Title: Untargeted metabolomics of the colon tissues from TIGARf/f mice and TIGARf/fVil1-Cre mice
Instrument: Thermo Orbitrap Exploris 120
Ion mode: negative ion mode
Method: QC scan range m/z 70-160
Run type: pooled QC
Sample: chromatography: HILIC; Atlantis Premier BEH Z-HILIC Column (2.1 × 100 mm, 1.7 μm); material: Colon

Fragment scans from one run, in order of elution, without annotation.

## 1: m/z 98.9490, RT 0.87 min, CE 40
over 15%: 98.9492
up to 15%: 62.7934, 60.5289, 59.0140, 58.1674

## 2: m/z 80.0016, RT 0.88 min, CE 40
over 15%: 80.0016
up to 15%: 75.3145, 71.1550, 62.3665, 57.1726, 53.8089

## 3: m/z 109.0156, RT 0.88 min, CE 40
over 15%: 109.0157, 66.0099
up to 15%: 63.0631

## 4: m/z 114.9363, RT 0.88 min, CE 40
over 15%: 114.9360
up to 15%: 97.9315, 65.4810, 55.4325

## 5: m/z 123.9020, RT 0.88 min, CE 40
over 15%: 123.9020
up to 15%: 92.8592, 79.9575

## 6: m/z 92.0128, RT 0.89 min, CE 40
over 15%: 66.0100, 65.0144, 54.6668

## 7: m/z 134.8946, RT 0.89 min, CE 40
over 15%: 134.8947, 66.0098
up to 15%: 108.0321, 93.0208, 92.0259

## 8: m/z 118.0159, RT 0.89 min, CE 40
over 15%: 118.0158, 90.0098
up to 15%: 100.9259, 66.0100

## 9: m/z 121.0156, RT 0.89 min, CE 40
over 15%: 121.0158
up to 15%: 98.8796, 94.0243, 93.0205, 66.0103, 61.9885

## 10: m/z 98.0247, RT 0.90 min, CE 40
over 15%: 98.0247
up to 15%: 77.9707, 50.1809

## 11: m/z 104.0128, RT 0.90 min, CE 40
over 15%: 104.0128
up to 15%: 87.5536, 83.1269, 82.5146, 63.0401

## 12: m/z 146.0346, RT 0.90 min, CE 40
over 15%: 146.0364, 66.0099, 61.9884
up to 15%: 119.0242, 118.0166

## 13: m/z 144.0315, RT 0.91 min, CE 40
over 15%: 61.9884
up to 15%: 144.0320

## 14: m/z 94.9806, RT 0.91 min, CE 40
over 15%: 94.9807, 76.9701, 54.6102

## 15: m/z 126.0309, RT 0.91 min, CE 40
over 15%: 126.0310, 91.8938, 50.1512

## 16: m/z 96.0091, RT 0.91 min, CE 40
over 15%: 96.0204, 96.0090

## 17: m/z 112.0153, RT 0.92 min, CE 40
over 15%: 112.0155, 68.0017

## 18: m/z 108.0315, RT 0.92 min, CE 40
over 15%: 108.0318, 66.0098

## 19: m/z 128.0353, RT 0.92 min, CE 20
over 15%: 128.0354
up to 15%: 65.0241

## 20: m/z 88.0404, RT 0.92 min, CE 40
over 15%: 88.0405
up to 15%: 54.3291

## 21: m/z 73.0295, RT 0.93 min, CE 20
over 15%: 57.9935

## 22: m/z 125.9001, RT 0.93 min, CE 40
over 15%: 125.9000
up to 15%: 108.5694, 95.4432, 77.0072

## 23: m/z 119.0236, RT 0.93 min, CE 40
over 15%: 94.9807, 93.0208, 92.0130, 76.9701, 66.0098, 61.9885
up to 15%: 65.0147

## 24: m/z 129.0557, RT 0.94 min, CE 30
over 15%: 129.0561, 122.9425, 115.7281, 111.6408, 74.7577

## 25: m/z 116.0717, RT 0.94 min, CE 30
over 15%: 116.0712, 99.9259

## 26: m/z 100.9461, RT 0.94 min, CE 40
over 15%: 100.9461
up to 15%: 71.0125, 70.8823

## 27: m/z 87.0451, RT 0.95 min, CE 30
over 15%: 87.0451, 64.0519, 51.1344

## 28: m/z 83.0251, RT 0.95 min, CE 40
over 15%: 83.0251
up to 15%: 80.8121, 68.0016

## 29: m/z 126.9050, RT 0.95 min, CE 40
over 15%: 126.9051
up to 15%: 114.7760, 95.8340, 90.2247, 88.6721, 61.9885, 59.0138

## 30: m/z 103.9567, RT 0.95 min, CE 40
over 15%: 103.9567, 63.2088, 61.9885, 58.6952, 55.6423

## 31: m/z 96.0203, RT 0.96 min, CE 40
over 15%: 96.0204, 96.0093

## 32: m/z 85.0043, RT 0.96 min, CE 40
over 15%: 58.2339

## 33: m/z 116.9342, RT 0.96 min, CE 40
over 15%: 99.9259, 90.0097
up to 15%: 59.0137

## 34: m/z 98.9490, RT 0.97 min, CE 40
over 15%: 98.9491
up to 15%: 74.0189, 59.0139

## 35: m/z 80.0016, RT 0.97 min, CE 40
over 15%: 80.0017
up to 15%: 65.5339

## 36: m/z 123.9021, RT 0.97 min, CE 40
over 15%: 123.9021
up to 15%: 79.9574

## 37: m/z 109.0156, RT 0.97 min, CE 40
over 15%: 109.0156
up to 15%: 90.4968, 66.0097

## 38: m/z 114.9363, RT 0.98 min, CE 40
over 15%: 114.9361
up to 15%: 97.9312, 67.0902, 63.0060

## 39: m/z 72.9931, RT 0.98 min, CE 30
over 15%: 72.9932, 63.5236, 62.0028

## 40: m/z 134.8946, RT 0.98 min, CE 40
over 15%: 134.8947, 108.0316, 93.0206, 66.0098
up to 15%: 92.0258, 83.0363

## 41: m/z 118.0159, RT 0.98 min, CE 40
over 15%: 118.0159, 90.0098
up to 15%: 100.9262, 66.0100, 64.0068

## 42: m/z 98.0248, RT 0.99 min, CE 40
over 15%: 98.0248
up to 15%: 87.6921, 60.5386

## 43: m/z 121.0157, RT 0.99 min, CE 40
over 15%: 121.0157
up to 15%: 94.0242, 69.9061, 65.0141

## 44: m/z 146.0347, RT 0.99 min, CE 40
over 15%: 146.0362, 66.0098, 61.9884
up to 15%: 119.0241, 118.0164

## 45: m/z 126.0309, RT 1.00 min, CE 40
over 15%: 126.0311, 101.7201, 88.1992, 51.8651

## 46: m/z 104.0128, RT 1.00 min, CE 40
over 15%: 104.0129
up to 15%: 85.6298

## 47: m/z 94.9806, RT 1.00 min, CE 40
over 15%: 94.9806, 76.9701

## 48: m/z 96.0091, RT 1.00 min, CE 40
over 15%: 96.0091
up to 15%: 75.1878, 67.2067, 53.1841

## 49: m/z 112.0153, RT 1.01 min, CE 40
over 15%: 112.0156, 68.0016

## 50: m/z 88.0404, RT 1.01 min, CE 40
over 15%: 88.0405
up to 15%: 72.2000

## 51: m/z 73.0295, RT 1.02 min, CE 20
over 15%: 64.1116, 57.9934

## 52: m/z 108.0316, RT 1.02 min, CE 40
over 15%: 108.0313, 78.9152, 66.0097, 65.9987

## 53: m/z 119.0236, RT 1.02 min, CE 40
over 15%: 94.9808, 93.0208, 92.0129, 76.9700, 66.0097, 61.9884
up to 15%: 101.0067, 92.0265, 65.0146

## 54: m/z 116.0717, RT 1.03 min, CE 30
over 15%: 116.0713, 99.9263

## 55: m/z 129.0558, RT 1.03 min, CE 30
over 15%: 129.0564, 103.5726, 61.9886, 58.7748

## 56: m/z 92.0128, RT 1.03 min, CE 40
over 15%: 87.6236, 66.0100, 65.0146

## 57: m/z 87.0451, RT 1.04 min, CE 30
over 15%: 87.0454, 79.0101, 63.4484

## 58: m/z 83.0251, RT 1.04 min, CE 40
over 15%: 83.0252
up to 15%: 78.1309, 68.0019, 57.2137, 53.1794

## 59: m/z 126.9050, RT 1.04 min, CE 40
over 15%: 126.9051
up to 15%: 120.0322, 76.8871, 61.9885, 59.0138

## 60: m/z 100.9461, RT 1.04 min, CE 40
over 15%: 101.0608, 100.9461

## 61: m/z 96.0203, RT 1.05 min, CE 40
over 15%: 96.0205
up to 15%: 81.0671, 53.6465

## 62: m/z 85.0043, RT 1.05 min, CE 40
over 15%: 78.3425, 75.2795, 70.5139, 59.0893, 51.7941

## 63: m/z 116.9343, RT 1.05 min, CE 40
over 15%: 99.9258
up to 15%: 90.0096

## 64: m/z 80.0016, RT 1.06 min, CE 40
over 15%: 80.0016
up to 15%: 53.2210

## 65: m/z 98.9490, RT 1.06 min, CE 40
over 15%: 98.9491
up to 15%: 59.0139, 57.9150

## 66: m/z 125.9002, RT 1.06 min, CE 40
over 15%: 125.9000
up to 15%: 64.0151, 55.0303

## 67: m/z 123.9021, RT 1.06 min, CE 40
over 15%: 123.9022
up to 15%: 79.9576

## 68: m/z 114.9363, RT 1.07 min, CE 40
over 15%: 114.9361
up to 15%: 103.3842, 89.2077, 86.3270

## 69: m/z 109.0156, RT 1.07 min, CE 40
over 15%: 109.0156
up to 15%: 66.0099, 56.9372

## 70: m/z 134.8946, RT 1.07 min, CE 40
over 15%: 134.8949, 66.0098
up to 15%: 108.0318, 99.9263, 93.0210, 92.0258, 65.9988

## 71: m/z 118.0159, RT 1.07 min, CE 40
over 15%: 118.0158, 90.0096
up to 15%: 100.9261, 66.0099

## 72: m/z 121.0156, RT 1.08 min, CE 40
over 15%: 121.0157
up to 15%: 94.0242, 94.0176, 93.0206, 61.9884

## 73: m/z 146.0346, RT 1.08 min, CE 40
over 15%: 146.0360, 66.0098, 61.9884
up to 15%: 119.0239, 118.0163

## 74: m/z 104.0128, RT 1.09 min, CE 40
over 15%: 104.0130, 67.3297, 65.0913, 53.6754

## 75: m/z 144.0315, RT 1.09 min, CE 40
over 15%: 144.0318, 61.9884

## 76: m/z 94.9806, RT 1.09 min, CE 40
over 15%: 94.9811, 76.9700
up to 15%: 76.0283

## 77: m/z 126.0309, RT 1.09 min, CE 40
over 15%: 126.0311, 55.0301, 50.8073

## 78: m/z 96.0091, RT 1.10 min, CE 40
over 15%: 96.0091
up to 15%: 81.5522, 71.9699

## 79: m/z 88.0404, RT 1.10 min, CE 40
over 15%: 88.0403

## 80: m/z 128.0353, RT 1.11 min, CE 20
over 15%: 128.0355
up to 15%: 99.9943

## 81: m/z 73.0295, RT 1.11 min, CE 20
over 15%: 70.5127, 57.6051, 56.8692

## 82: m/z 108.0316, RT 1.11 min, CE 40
over 15%: 108.0313, 66.0098, 63.9463

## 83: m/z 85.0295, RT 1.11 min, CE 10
over 15%: 85.0296, 57.9935

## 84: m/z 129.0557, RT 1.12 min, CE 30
over 15%: 129.0561, 61.9884

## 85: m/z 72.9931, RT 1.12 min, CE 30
over 15%: 72.9930, 55.3460

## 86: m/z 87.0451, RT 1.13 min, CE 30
over 15%: 87.0453, 83.8754

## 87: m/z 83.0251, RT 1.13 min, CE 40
over 15%: 83.0251
up to 15%: 68.0016, 59.1346, 55.5531, 55.4196, 55.0026

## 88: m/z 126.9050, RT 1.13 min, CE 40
over 15%: 126.9052
up to 15%: 61.9885, 59.0139, 57.0566

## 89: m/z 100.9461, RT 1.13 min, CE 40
over 15%: 100.9462
up to 15%: 55.6437

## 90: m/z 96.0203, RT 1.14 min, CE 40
over 15%: 96.0204
up to 15%: 85.4134, 72.8459, 69.0095

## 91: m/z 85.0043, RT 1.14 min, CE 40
over 15%: 50.0897

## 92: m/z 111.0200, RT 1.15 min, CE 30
over 15%: 111.0200
up to 15%: 77.4258, 69.7195, 60.1827

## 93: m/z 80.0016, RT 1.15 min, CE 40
over 15%: 80.0017
up to 15%: 54.5997, 54.2848

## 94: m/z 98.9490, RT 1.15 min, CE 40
over 15%: 98.9492
up to 15%: 59.0139

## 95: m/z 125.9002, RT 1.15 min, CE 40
over 15%: 125.8999
up to 15%: 55.0301, 53.9237, 52.9882

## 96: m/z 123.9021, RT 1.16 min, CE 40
over 15%: 123.9020
up to 15%: 79.9575, 51.9385

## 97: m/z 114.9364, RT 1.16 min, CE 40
over 15%: 114.9361
up to 15%: 97.9316, 96.4031, 73.4709

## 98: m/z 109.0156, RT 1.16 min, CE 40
over 15%: 109.0157, 66.0100
up to 15%: 77.5652

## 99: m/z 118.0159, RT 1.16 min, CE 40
over 15%: 118.0158, 90.0099
up to 15%: 100.9263, 66.0099, 64.0065

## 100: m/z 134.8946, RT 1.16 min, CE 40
over 15%: 134.8947, 108.0315, 93.0208, 92.0257, 66.0098
up to 15%: 108.0399, 99.9260, 59.9179
